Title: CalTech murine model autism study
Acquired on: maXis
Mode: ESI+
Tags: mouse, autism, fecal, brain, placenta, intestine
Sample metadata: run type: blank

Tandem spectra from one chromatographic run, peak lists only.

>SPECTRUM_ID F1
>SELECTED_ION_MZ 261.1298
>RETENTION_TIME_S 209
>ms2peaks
[98.975, 40]
[116.984, 12]
[158.995, 16]
[176.023, 7]
[177.008, 18]
[179.072, 11]
[195.015, 28]
[237.007, 8]
[237.035, 8]
[261.132, 100]
END

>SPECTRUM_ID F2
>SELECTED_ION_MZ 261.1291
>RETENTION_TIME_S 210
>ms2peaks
[98.975, 20]
[140.007, 14]
[159.000, 19]
[159.997, 13]
[177.006, 59]
[195.015, 17]
[236.123, 14]
[237.030, 11]
[241.005, 12]
[261.129, 100]
END

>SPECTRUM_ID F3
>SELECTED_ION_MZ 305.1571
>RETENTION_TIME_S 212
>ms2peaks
[79.022, 9]
[129.078, 12]
[177.164, 10]
[219.978, 10]
[220.015, 10]
[225.017, 9]
[254.987, 12]
[256.008, 9]
[299.031, 17]
[305.156, 100]
END

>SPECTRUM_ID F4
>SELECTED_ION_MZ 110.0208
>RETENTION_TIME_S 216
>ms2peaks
[78.001, 15]
[82.995, 12]
[86.006, 28]
[87.004, 100]
[95.011, 10]
[96.007, 46]
[97.986, 10]
[99.014, 58]
[104.012, 13]
[105.017, 13]
END

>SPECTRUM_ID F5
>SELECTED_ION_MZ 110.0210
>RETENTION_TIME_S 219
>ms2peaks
[77.999, 18]
[82.013, 16]
[86.007, 19]
[87.003, 100]
[96.008, 78]
[97.993, 23]
[98.018, 20]
[99.012, 12]
END

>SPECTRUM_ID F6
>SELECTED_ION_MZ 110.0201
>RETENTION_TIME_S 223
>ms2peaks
[78.000, 45]
[82.992, 10]
[86.009, 15]
[87.005, 100]
[90.006, 13]
[96.008, 38]
[98.016, 19]
[99.012, 17]
[99.947, 20]
[108.016, 11]
END

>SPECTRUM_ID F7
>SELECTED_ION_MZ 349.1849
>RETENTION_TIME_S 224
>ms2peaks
[116.967, 8]
[164.133, 13]
[210.942, 9]
[251.995, 9]
[271.019, 11]
[271.085, 8]
[290.182, 9]
[313.166, 9]
[325.111, 8]
[349.186, 100]
END

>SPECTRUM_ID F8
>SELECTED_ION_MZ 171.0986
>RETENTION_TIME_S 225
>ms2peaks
[100.992, 20]
[110.976, 12]
[120.970, 12]
[128.984, 39]
[139.018, 19]
[142.043, 13]
[146.993, 25]
[149.937, 14]
[167.987, 13]
[171.101, 100]
END

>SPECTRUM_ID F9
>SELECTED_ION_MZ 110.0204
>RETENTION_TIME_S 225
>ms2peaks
[77.998, 54]
[87.003, 100]
[92.049, 9]
[96.012, 30]
[97.014, 22]
[99.013, 75]
[105.033, 22]
END

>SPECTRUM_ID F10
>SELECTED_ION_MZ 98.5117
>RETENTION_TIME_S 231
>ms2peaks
[87.004, 31]
[96.005, 29]
[98.513, 100]
END

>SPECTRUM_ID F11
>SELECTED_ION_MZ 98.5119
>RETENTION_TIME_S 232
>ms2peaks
[77.999, 39]
[87.004, 100]
[96.011, 35]
END

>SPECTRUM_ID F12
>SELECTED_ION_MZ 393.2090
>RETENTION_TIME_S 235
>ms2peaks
[142.017, 8]
[149.021, 8]
[219.993, 10]
[250.040, 8]
[313.956, 9]
[328.988, 8]
[342.983, 9]
[346.976, 9]
[355.041, 14]
[393.208, 100]
END

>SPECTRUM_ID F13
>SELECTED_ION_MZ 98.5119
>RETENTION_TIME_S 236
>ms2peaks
[77.999, 51]
[82.995, 40]
[87.005, 100]
[95.009, 25]
[96.008, 45]
END

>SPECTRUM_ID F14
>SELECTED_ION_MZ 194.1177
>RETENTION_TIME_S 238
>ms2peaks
[101.984, 12]
[135.044, 42]
[152.970, 14]
[161.978, 12]
[162.059, 11]
[163.930, 12]
[165.007, 13]
[175.966, 11]
[184.138, 11]
[194.119, 100]
END

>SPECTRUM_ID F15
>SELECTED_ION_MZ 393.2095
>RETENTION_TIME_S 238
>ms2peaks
[128.004, 8]
[180.994, 7]
[205.911, 13]
[223.146, 7]
[239.953, 8]
[263.191, 6]
[281.114, 8]
[286.829, 6]
[344.937, 9]
[393.209, 100]
END

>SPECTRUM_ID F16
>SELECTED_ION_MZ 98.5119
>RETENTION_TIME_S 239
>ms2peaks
[77.996, 20]
[87.006, 100]
[90.949, 12]
[96.009, 34]
END

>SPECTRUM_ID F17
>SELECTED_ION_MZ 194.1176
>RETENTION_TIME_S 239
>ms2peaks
[128.051, 11]
[135.043, 32]
[148.021, 17]
[164.016, 17]
[171.024, 11]
[171.987, 18]
[172.007, 14]
[176.035, 11]
[178.985, 15]
[194.120, 100]
END

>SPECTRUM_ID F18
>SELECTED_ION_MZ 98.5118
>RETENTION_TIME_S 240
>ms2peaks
[79.021, 13]
[87.004, 100]
[90.944, 11]
[96.010, 52]
END

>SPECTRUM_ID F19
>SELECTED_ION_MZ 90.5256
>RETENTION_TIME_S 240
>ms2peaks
[77.011, 10]
[79.019, 16]
[87.004, 100]
[88.003, 11]
[88.024, 9]
[88.118, 4]
END

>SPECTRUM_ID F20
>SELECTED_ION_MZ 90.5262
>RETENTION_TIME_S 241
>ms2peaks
[77.998, 36]
[87.004, 100]
[88.005, 8]
[88.024, 33]
END

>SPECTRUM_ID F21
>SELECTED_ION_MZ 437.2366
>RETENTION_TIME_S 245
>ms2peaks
[89.047, 8]
[123.081, 8]
[165.936, 9]
[193.037, 10]
[298.838, 10]
[316.844, 8]
[322.987, 9]
[365.091, 8]
[417.935, 9]
[437.238, 100]
END

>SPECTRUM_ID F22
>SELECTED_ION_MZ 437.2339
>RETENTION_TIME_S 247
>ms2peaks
[133.092, 71]
[219.089, 53]
[229.006, 65]
[243.039, 76]
[256.999, 65]
[278.978, 100]
[315.103, 55]
[316.989, 55]
[430.977, 59]
[435.048, 59]
END

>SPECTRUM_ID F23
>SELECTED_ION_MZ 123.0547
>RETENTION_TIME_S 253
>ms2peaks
[79.055, 5]
[80.050, 9]
[100.015, 2]
[113.963, 7]
[118.865, 2]
[123.053, 100]
END

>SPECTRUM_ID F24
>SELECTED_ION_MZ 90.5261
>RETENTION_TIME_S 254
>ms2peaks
[77.998, 9]
[79.017, 10]
[84.943, 7]
[87.004, 100]
[88.004, 12]
[88.025, 13]
END

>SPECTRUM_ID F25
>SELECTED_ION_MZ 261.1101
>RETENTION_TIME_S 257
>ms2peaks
[98.975, 100]
[159.004, 12]
[166.977, 13]
[177.008, 39]
[179.964, 15]
[195.018, 25]
[197.007, 15]
[198.016, 13]
[237.984, 13]
[261.106, 52]
END

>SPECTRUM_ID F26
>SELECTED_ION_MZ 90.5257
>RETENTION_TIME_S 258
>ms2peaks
[77.999, 16]
[79.017, 100]
[86.989, 19]
[87.004, 75]
[87.038, 16]
[88.023, 92]
END

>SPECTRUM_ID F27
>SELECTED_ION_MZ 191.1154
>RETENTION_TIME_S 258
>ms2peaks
[82.025, 10]
[131.001, 9]
[145.021, 10]
[148.955, 13]
[149.013, 12]
[165.048, 20]
[168.072, 10]
[173.967, 15]
[179.019, 12]
[191.115, 100]
END

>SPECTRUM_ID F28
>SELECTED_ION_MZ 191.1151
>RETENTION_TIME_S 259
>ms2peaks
[96.018, 8]
[110.973, 8]
[129.053, 7]
[132.964, 8]
[142.950, 6]
[151.950, 6]
[161.985, 6]
[164.107, 12]
[178.981, 9]
[191.116, 100]
END

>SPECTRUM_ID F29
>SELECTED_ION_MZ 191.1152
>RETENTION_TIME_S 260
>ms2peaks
[98.975, 8]
[123.912, 9]
[131.948, 12]
[132.085, 8]
[132.959, 10]
[150.934, 20]
[164.100, 19]
[164.978, 10]
[182.119, 12]
[191.115, 100]
END

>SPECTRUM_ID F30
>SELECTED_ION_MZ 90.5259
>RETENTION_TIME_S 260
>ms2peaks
[78.001, 21]
[79.019, 38]
[86.017, 10]
[87.003, 100]
[88.006, 11]
[88.022, 26]
END

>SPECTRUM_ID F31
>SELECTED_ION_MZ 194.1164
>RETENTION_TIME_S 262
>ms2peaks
[124.046, 10]
[128.986, 8]
[135.042, 24]
[149.967, 8]
[153.970, 11]
[169.051, 8]
[170.029, 17]
[175.020, 10]
[175.871, 13]
[194.115, 100]
END

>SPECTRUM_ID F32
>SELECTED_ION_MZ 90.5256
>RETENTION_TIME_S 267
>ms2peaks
[77.998, 11]
[79.018, 33]
[87.004, 100]
[88.007, 10]
[88.022, 31]
END

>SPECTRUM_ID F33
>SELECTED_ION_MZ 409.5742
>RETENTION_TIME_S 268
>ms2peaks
[110.070, 80]
[120.083, 100]
[132.096, 61]
[177.973, 61]
[217.130, 74]
[265.019, 65]
[272.911, 59]
[327.044, 63]
[363.058, 61]
[395.219, 89]
END

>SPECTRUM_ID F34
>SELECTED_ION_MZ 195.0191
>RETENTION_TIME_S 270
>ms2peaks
[88.891, 39]
[93.072, 46]
[112.989, 31]
[131.082, 33]
[134.007, 40]
[135.043, 100]
[171.988, 60]
[172.975, 37]
[173.980, 70]
[179.106, 60]
END

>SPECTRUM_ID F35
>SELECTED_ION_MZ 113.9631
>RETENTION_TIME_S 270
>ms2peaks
[90.949, 48]
[100.943, 10]
[110.972, 8]
[113.965, 100]
END

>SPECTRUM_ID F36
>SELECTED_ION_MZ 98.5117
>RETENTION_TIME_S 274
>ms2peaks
[82.997, 20]
[87.005, 100]
[87.064, 20]
[96.009, 61]
END

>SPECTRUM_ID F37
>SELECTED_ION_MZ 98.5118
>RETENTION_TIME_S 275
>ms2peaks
[75.026, 15]
[87.004, 100]
[95.000, 17]
[95.031, 11]
[95.991, 16]
[96.010, 48]
END

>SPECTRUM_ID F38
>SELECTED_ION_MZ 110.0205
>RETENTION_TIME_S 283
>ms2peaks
[78.003, 15]
[80.006, 8]
[80.960, 9]
[87.003, 100]
[90.947, 13]
[96.010, 30]
[96.997, 12]
[99.008, 35]
END

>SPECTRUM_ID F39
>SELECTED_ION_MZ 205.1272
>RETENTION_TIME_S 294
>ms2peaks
[98.980, 9]
[109.095, 9]
[155.045, 10]
[163.016, 9]
[164.081, 9]
[168.993, 8]
[178.120, 13]
[180.017, 9]
[181.994, 18]
[205.130, 100]
END

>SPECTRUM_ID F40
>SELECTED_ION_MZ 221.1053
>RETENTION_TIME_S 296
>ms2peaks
[140.004, 8]
[153.014, 10]
[156.135, 15]
[163.042, 13]
[187.116, 9]
[194.083, 13]
[196.970, 10]
[211.129, 100]
[212.091, 42]
[221.106, 26]
END

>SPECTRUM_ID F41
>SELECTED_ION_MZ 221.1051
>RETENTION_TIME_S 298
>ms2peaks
[158.016, 73]
[160.978, 33]
[163.063, 58]
[169.009, 79]
[178.956, 73]
[179.019, 94]
[184.070, 100]
[206.849, 33]
END

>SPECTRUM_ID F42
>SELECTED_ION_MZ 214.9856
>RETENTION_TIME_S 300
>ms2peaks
[132.958, 15]
[157.011, 13]
[158.064, 13]
[174.991, 12]
[182.993, 15]
[191.014, 18]
[191.970, 100]
[192.043, 13]
[193.020, 29]
[209.977, 13]
END

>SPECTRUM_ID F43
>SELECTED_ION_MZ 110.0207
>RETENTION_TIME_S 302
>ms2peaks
[77.999, 67]
[80.003, 29]
[82.064, 12]
[86.005, 22]
[87.006, 100]
[90.948, 9]
[96.007, 23]
[99.009, 55]
[101.020, 32]
END

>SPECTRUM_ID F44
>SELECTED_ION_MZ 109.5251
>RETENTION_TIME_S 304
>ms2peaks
[77.999, 29]
[80.004, 37]
[87.003, 100]
[90.903, 32]
[90.948, 29]
[96.008, 30]
[99.007, 27]
[99.944, 28]
[107.027, 32]
END

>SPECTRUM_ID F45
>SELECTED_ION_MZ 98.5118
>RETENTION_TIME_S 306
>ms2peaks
[78.096, 10]
[87.004, 100]
[96.008, 53]
END

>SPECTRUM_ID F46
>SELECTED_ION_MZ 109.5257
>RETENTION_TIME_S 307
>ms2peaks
[77.999, 69]
[86.005, 28]
[87.005, 100]
[87.027, 32]
[89.964, 23]
[94.913, 28]
[95.011, 25]
[95.099, 17]
[96.009, 81]
[106.026, 14]
END

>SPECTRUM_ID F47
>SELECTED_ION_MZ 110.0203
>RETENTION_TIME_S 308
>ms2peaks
[77.997, 25]
[82.998, 23]
[87.003, 100]
[90.903, 17]
[96.005, 81]
[98.010, 13]
[98.023, 19]
[99.951, 41]
[100.012, 11]
END

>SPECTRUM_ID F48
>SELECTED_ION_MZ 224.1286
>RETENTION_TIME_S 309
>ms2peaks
[97.043, 6]
[122.106, 7]
[150.095, 6]
[159.978, 8]
[163.988, 6]
[175.005, 7]
[195.086, 14]
[199.995, 10]
[218.195, 6]
[224.127, 100]
END

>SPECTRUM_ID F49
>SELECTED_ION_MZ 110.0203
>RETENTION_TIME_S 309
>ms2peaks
[87.004, 100]
[95.010, 15]
[96.010, 22]
[99.013, 41]
END

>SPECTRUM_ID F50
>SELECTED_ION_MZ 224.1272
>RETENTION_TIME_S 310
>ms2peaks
[116.004, 9]
[134.066, 11]
[141.942, 10]
[150.090, 10]
[158.969, 10]
[166.005, 11]
[191.095, 11]
[196.964, 9]
[202.003, 10]
[224.127, 100]
END

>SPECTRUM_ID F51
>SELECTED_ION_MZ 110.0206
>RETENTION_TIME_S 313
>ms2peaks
[77.997, 19]
[78.999, 18]
[86.003, 12]
[87.005, 100]
[87.124, 19]
[95.009, 14]
[99.013, 33]
[107.015, 19]
[108.019, 14]
[110.021, 19]
END

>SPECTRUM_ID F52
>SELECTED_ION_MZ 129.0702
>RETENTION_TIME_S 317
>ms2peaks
[110.973, 4]
[116.992, 8]
[117.026, 6]
[118.968, 4]
[119.942, 6]
[129.069, 100]
END

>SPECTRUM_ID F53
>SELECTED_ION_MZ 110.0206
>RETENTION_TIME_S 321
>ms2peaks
[77.997, 28]
[86.007, 26]
[87.004, 100]
[90.974, 17]
[96.007, 41]
[98.010, 12]
[99.012, 27]
[99.946, 12]
[107.009, 26]
[108.026, 15]
END

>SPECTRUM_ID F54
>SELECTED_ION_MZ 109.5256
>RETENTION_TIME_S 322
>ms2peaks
[77.998, 19]
[82.999, 31]
[87.004, 100]
[89.014, 26]
[96.008, 46]
[98.027, 22]
[99.035, 21]
[100.947, 27]
[107.024, 22]
[108.017, 35]
END

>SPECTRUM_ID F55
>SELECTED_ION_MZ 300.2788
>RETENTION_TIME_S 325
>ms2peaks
[117.069, 16]
[140.145, 12]
[209.156, 20]
[222.036, 12]
[231.093, 14]
[235.163, 15]
[258.835, 12]
[262.947, 14]
[264.725, 12]
[300.277, 100]
END

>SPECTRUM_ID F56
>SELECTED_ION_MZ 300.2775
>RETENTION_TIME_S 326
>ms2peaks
[131.088, 18]
[140.146, 42]
[174.989, 13]
[197.010, 17]
[209.155, 15]
[230.983, 14]
[231.981, 14]
[261.103, 30]
[285.097, 14]
[300.278, 100]
END

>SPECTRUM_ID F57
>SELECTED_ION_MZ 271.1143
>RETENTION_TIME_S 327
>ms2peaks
[103.023, 10]
[118.993, 10]
[135.031, 11]
[159.911, 11]
[177.125, 11]
[195.030, 10]
[210.978, 10]
[239.057, 10]
[248.978, 11]
[271.117, 100]
END

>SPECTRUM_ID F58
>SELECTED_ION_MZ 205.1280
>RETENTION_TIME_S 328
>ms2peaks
[120.971, 8]
[163.980, 15]
[165.014, 8]
[169.028, 13]
[169.068, 12]
[178.123, 12]
[183.020, 17]
[187.116, 34]
[192.980, 13]
[205.128, 100]
END

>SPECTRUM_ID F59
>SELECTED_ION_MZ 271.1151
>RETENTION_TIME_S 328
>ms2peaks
[97.064, 51]
[98.976, 51]
[117.999, 47]
[147.970, 49]
[182.019, 53]
[230.990, 57]
[248.004, 100]
[250.014, 66]
[253.144, 58]
[266.967, 83]
END

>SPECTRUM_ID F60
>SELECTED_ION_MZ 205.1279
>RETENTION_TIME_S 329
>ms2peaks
[144.992, 8]
[145.934, 8]
[165.014, 14]
[168.069, 8]
[174.057, 12]
[178.120, 10]
[183.026, 19]
[187.113, 20]
[201.099, 10]
[205.128, 100]
END

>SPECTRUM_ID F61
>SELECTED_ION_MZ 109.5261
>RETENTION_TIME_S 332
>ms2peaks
[77.999, 15]
[82.997, 10]
[87.004, 100]
[88.881, 12]
[93.043, 13]
[96.008, 28]
[103.908, 12]
[106.034, 10]
[107.015, 9]
[107.072, 7]
END

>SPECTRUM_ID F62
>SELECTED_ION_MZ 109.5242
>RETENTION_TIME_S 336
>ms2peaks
[82.996, 14]
[87.005, 100]
[96.010, 47]
[105.932, 11]
END

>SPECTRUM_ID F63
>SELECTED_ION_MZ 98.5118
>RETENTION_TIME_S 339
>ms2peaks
[77.999, 76]
[87.002, 100]
[95.029, 91]
END

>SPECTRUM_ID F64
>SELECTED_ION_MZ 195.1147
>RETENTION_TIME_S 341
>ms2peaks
[116.994, 7]
[134.965, 7]
[135.044, 26]
[140.059, 12]
[140.951, 8]
[142.951, 7]
[166.012, 7]
[177.106, 8]
[183.007, 10]
[195.115, 100]
END

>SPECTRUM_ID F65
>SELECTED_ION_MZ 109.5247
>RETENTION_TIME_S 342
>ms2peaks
[87.004, 100]
[90.903, 27]
[93.049, 28]
[95.012, 29]
[96.007, 94]
[98.020, 42]
[98.961, 21]
[99.946, 36]
END

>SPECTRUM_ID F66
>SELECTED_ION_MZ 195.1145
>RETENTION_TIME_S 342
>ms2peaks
[125.034, 16]
[136.052, 19]
[142.976, 14]
[151.046, 14]
[151.070, 13]
[153.062, 15]
[171.993, 14]
[179.995, 15]
[193.019, 13]
[195.115, 100]
END

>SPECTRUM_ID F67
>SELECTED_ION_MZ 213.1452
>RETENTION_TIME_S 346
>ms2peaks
[89.892, 8]
[131.087, 8]
[131.931, 11]
[156.002, 9]
[163.007, 9]
[165.125, 9]
[190.983, 8]
[191.942, 9]
[195.122, 13]
[213.146, 100]
END

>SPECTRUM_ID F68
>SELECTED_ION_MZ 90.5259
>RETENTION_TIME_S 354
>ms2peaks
[77.999, 10]
[79.017, 19]
[87.004, 100]
[87.100, 5]
[88.006, 5]
[88.022, 30]
END

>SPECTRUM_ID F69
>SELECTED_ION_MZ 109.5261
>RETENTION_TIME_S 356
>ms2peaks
[76.994, 18]
[77.997, 18]
[81.068, 16]
[86.006, 29]
[87.002, 67]
[96.010, 100]
[98.014, 24]
[107.084, 13]
[108.018, 8]
END

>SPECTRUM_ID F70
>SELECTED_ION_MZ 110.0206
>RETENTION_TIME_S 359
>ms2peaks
[78.001, 9]
[86.004, 3]
[87.004, 100]
[96.008, 12]
[99.013, 14]
END

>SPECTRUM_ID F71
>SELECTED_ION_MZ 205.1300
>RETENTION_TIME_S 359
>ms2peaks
[109.099, 13]
[122.042, 13]
[137.099, 13]
[140.970, 12]
[148.006, 17]
[163.021, 15]
[180.987, 13]
[193.015, 11]
[196.138, 16]
[205.133, 100]
END

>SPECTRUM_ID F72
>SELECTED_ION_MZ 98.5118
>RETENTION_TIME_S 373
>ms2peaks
[87.003, 100]
[95.010, 24]
[96.008, 81]
END

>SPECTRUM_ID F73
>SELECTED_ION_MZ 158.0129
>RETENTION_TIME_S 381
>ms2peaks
[76.928, 36]
[98.976, 100]
[101.005, 38]
[115.956, 28]
[116.985, 35]
[125.004, 41]
[131.001, 38]
[133.030, 38]
[140.000, 28]
[141.002, 33]
END

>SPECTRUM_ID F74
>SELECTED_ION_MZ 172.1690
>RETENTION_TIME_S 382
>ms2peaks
[86.025, 16]
[88.952, 13]
[131.929, 40]
[132.005, 36]
[132.927, 15]
[137.005, 14]
[149.940, 19]
[150.015, 31]
[169.060, 22]
[172.170, 100]
END

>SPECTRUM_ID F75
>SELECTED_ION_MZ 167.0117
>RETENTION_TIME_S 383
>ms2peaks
[84.959, 100]
[120.073, 12]
[125.986, 35]
[126.023, 17]
[144.002, 31]
[144.960, 15]
[147.040, 15]
[149.025, 18]
[150.051, 11]
[151.094, 12]
END

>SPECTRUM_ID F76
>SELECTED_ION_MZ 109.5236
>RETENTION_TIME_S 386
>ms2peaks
[77.999, 55]
[82.995, 50]
[86.008, 62]
[87.004, 88]
[95.988, 100]
[96.009, 57]
END

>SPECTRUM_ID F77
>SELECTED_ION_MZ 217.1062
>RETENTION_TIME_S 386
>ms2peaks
[98.988, 66]
[105.034, 66]
[133.932, 92]
[163.006, 74]
[168.082, 82]
[174.973, 68]
[175.027, 63]
[177.017, 100]
[192.963, 92]
[195.002, 74]
END

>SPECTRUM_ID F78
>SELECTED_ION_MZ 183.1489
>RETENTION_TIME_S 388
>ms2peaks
[97.965, 13]
[117.948, 12]
[125.026, 13]
[127.038, 16]
[139.998, 14]
[142.935, 12]
[142.969, 18]
[143.999, 14]
[156.139, 100]
[177.975, 20]
END

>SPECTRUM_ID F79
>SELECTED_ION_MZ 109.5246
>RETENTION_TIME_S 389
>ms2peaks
[77.998, 12]
[87.003, 100]
[90.947, 7]
[96.009, 26]
[99.947, 18]
[101.012, 12]
END

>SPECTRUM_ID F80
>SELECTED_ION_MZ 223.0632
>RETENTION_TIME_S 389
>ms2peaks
[98.974, 14]
[155.967, 10]
[160.067, 11]
[187.006, 11]
[205.054, 10]
[205.200, 11]
[207.029, 17]
[209.003, 15]
[210.013, 12]
[223.063, 100]
END

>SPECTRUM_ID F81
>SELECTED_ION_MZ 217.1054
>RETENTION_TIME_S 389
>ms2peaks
[98.972, 9]
[133.928, 12]
[138.999, 9]
[162.135, 12]
[174.937, 14]
[176.015, 16]
[177.007, 16]
[177.044, 12]
[191.961, 12]
[217.103, 100]
END

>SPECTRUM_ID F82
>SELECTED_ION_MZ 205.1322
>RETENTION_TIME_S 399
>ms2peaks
[98.977, 14]
[144.980, 28]
[145.012, 12]
[148.028, 13]
[163.006, 19]
[178.121, 16]
[181.981, 17]
[183.022, 46]
[197.099, 12]
[205.128, 100]
END

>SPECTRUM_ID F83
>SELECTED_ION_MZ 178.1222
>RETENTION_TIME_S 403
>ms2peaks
[98.972, 11]
[116.987, 9]
[117.070, 9]
[119.049, 18]
[142.091, 9]
[165.004, 15]
[168.061, 9]
[172.948, 9]
[176.005, 9]
[178.120, 100]
END

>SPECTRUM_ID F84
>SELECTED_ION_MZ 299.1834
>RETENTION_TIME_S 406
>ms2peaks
[89.057, 10]
[136.004, 10]
[228.993, 12]
[240.997, 11]
[266.982, 12]
[268.014, 11]
[269.048, 12]
[297.124, 10]
[297.249, 15]
[299.182, 100]
END

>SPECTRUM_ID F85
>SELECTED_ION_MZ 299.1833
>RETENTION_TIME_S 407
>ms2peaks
[85.063, 10]
[128.949, 10]
[177.165, 10]
[185.975, 10]
[219.038, 9]
[228.994, 9]
[261.217, 10]
[267.995, 13]
[283.021, 9]
[299.183, 100]
END

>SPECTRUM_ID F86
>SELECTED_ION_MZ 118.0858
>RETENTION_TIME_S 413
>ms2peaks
[98.976, 19]
[118.086, 100]
END

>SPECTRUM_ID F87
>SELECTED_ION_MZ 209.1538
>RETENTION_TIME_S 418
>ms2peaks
[125.982, 8]
[141.047, 8]
[146.020, 10]
[149.062, 10]
[151.081, 12]
[152.020, 10]
[193.122, 8]
[194.130, 13]
[206.100, 9]
[209.153, 100]
END

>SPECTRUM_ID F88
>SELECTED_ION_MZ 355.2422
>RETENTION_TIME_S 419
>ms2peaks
[132.092, 9]
[173.985, 8]
[219.888, 8]
[239.923, 9]
[250.062, 10]
[312.140, 10]
[313.204, 10]
[323.051, 11]
[332.894, 10]
[355.242, 100]
END

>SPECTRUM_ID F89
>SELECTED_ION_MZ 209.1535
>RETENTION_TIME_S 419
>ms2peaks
[79.022, 11]
[84.961, 18]
[125.101, 12]
[125.959, 12]
[131.086, 11]
[143.990, 13]
[188.067, 14]
[191.053, 17]
[197.094, 16]
[209.152, 100]
END

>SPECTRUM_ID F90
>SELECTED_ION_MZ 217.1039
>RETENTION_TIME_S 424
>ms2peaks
[139.999, 12]
[151.942, 8]
[159.069, 7]
[174.995, 8]
[176.022, 9]
[176.973, 12]
[192.992, 7]
[193.081, 8]
[212.985, 8]
[217.104, 100]
END

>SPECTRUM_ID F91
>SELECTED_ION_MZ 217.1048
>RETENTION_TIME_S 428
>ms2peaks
[133.926, 15]
[136.929, 9]
[140.002, 12]
[151.971, 15]
[157.003, 9]
[170.981, 8]
[176.024, 8]
[191.009, 9]
[198.009, 11]
[217.104, 100]
END

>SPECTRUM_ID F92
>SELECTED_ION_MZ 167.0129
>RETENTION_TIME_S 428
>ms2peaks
[84.960, 100]
[114.955, 14]
[120.080, 13]
[124.089, 28]
[125.985, 53]
[126.979, 11]
[128.059, 12]
[144.000, 46]
[153.058, 13]
[156.977, 11]
END

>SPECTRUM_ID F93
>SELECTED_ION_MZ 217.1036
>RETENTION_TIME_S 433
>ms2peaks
[106.024, 16]
[133.930, 50]
[148.004, 13]
[150.062, 14]
[158.013, 25]
[173.987, 18]
[176.995, 13]
[192.971, 18]
[197.017, 14]
[217.105, 100]
END

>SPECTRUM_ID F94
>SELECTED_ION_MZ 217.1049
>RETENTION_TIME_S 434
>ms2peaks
[139.007, 12]
[151.942, 12]
[153.956, 12]
[167.089, 12]
[174.970, 11]
[185.024, 14]
[194.983, 27]
[206.053, 10]
[210.966, 11]
[217.104, 100]
END

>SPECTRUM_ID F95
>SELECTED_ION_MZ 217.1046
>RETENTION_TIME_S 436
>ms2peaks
[130.976, 10]
[135.911, 9]
[156.003, 15]
[158.939, 11]
[170.902, 9]
[171.031, 11]
[183.020, 14]
[185.068, 15]
[194.984, 16]
[217.105, 100]
END

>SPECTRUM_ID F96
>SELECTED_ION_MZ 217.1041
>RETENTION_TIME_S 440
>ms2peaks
[126.055, 15]
[133.910, 12]
[143.965, 14]
[158.014, 22]
[163.150, 13]
[174.957, 20]
[205.027, 24]
[209.081, 18]
[212.997, 15]
[217.105, 100]
END

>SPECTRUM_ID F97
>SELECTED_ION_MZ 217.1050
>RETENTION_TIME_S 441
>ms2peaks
[91.060, 9]
[115.965, 10]
[151.935, 12]
[153.933, 11]
[174.958, 22]
[177.025, 9]
[185.074, 10]
[192.969, 14]
[193.006, 11]
[217.106, 100]
END

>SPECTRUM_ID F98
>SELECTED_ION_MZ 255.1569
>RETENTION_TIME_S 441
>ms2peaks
[82.948, 14]
[98.986, 15]
[100.992, 15]
[143.992, 13]
[169.060, 16]
[176.989, 15]
[196.915, 15]
[230.973, 14]
[239.150, 23]
[255.158, 100]
END

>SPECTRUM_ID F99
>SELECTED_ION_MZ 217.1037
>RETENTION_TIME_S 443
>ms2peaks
[132.957, 18]
[133.930, 14]
[136.991, 13]
[140.002, 15]
[176.975, 41]
[193.004, 21]
[198.904, 15]
[204.010, 16]
[215.022, 16]
[217.103, 100]
END

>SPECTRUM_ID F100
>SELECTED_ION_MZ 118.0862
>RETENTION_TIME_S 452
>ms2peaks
[76.935, 11]
[87.009, 8]
[98.987, 5]
[115.055, 5]
[118.084, 100]
END

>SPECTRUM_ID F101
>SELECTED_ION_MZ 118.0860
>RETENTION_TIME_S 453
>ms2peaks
[98.978, 5]
[118.085, 100]
END

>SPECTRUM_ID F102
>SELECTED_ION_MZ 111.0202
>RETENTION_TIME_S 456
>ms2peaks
[77.997, 26]
[87.003, 64]
[88.002, 47]
[96.009, 35]
[97.009, 100]
[98.003, 14]
[99.013, 18]
[100.012, 35]
[106.014, 16]
[109.017, 15]
END

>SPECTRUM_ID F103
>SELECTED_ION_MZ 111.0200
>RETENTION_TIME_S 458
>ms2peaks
[87.004, 100]
[88.006, 92]
[88.020, 31]
[96.010, 41]
[97.009, 96]
[99.012, 57]
[106.012, 33]
[108.019, 42]
[109.017, 60]
[111.018, 29]
END

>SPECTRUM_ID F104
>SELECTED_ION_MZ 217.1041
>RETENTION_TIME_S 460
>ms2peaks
[98.985, 6]
[133.933, 13]
[150.947, 6]
[153.934, 12]
[175.061, 6]
[186.011, 6]
[187.091, 6]
[192.915, 6]
[210.929, 7]
[217.103, 100]
END

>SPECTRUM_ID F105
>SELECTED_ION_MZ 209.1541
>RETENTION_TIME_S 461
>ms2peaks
[84.960, 37]
[123.079, 11]
[123.112, 11]
[124.087, 10]
[125.987, 29]
[143.997, 19]
[149.010, 13]
[175.103, 11]
[188.022, 16]
[209.154, 100]
END

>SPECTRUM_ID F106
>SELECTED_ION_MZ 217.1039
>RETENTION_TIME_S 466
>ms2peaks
[82.945, 9]
[107.069, 9]
[135.924, 14]
[140.995, 9]
[151.977, 14]
[174.955, 9]
[175.993, 12]
[176.954, 13]
[192.994, 10]
[217.106, 100]
END

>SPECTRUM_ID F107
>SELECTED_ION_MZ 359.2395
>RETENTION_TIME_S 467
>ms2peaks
[156.889, 10]
[183.985, 13]
[226.137, 10]
[230.800, 8]
[274.961, 9]
[310.790, 9]
[317.124, 10]
[321.043, 9]
[337.889, 9]
[359.241, 100]
END

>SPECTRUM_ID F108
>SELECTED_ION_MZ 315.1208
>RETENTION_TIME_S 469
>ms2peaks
[83.016, 9]
[105.035, 9]
[149.059, 100]
[150.064, 17]
[191.924, 10]
[214.818, 8]
[274.982, 9]
[294.051, 10]
[295.092, 9]
[302.138, 9]
END

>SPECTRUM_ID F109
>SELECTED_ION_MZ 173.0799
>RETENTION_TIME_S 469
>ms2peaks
[90.901, 12]
[125.967, 10]
[130.034, 10]
[131.928, 22]
[133.003, 18]
[133.929, 12]
[149.942, 16]
[165.006, 12]
[167.975, 18]
[173.078, 100]
END

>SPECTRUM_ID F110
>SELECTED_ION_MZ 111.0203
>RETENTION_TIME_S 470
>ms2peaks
[78.999, 29]
[87.005, 100]
[88.003, 29]
[91.987, 14]
[96.007, 32]
[97.008, 33]
[98.003, 18]
[99.013, 24]
[106.014, 31]
[109.015, 20]
END

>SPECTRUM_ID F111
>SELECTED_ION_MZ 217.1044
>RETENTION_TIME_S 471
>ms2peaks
[87.044, 9]
[133.930, 18]
[134.893, 10]
[143.077, 12]
[151.938, 13]
[174.959, 11]
[174.995, 11]
[192.974, 9]
[196.990, 12]
[217.106, 100]
END

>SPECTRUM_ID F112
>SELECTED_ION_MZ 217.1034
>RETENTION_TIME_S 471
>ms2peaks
[134.993, 14]
[151.937, 20]
[174.105, 13]
[174.954, 15]
[176.031, 25]
[178.007, 16]
[194.976, 20]
[209.013, 16]
[212.015, 15]
[217.104, 100]
END

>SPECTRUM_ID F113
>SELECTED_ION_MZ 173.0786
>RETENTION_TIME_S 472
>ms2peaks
[90.948, 9]
[130.060, 12]
[131.931, 7]
[140.948, 10]
[155.968, 11]
[163.971, 10]
[167.048, 8]
[167.963, 11]
[168.985, 16]
[173.077, 100]
END

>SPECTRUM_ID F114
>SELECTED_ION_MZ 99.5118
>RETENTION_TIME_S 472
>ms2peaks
[78.999, 20]
[86.020, 8]
[87.004, 76]
[88.003, 24]
[96.010, 42]
[97.011, 100]
[97.027, 24]
[98.006, 23]
END

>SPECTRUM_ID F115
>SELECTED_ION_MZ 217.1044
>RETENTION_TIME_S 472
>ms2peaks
[120.083, 11]
[133.926, 27]
[135.926, 17]
[169.009, 12]
[177.017, 21]
[178.037, 12]
[179.956, 12]
[190.986, 12]
[195.996, 12]
[217.106, 100]
END

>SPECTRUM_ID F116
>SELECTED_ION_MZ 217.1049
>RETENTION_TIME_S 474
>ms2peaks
[135.961, 11]
[140.893, 19]
[151.940, 14]
[152.061, 17]
[174.902, 16]
[174.972, 11]
[194.010, 11]
[194.990, 11]
[195.049, 12]
[217.104, 100]
END

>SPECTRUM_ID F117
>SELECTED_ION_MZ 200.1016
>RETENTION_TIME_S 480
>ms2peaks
[156.080, 38]
[157.975, 21]
[165.085, 36]
[175.985, 17]
[177.087, 34]
[177.978, 27]
[186.090, 100]
[189.057, 12]
[189.094, 19]
[198.104, 23]
END

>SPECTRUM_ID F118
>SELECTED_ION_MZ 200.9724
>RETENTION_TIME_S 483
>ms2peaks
[96.963, 53]
[98.976, 100]
[116.004, 61]
[159.967, 60]
[171.070, 77]
[177.952, 65]
[177.968, 69]
[177.987, 63]
[178.974, 56]
[195.037, 68]
END
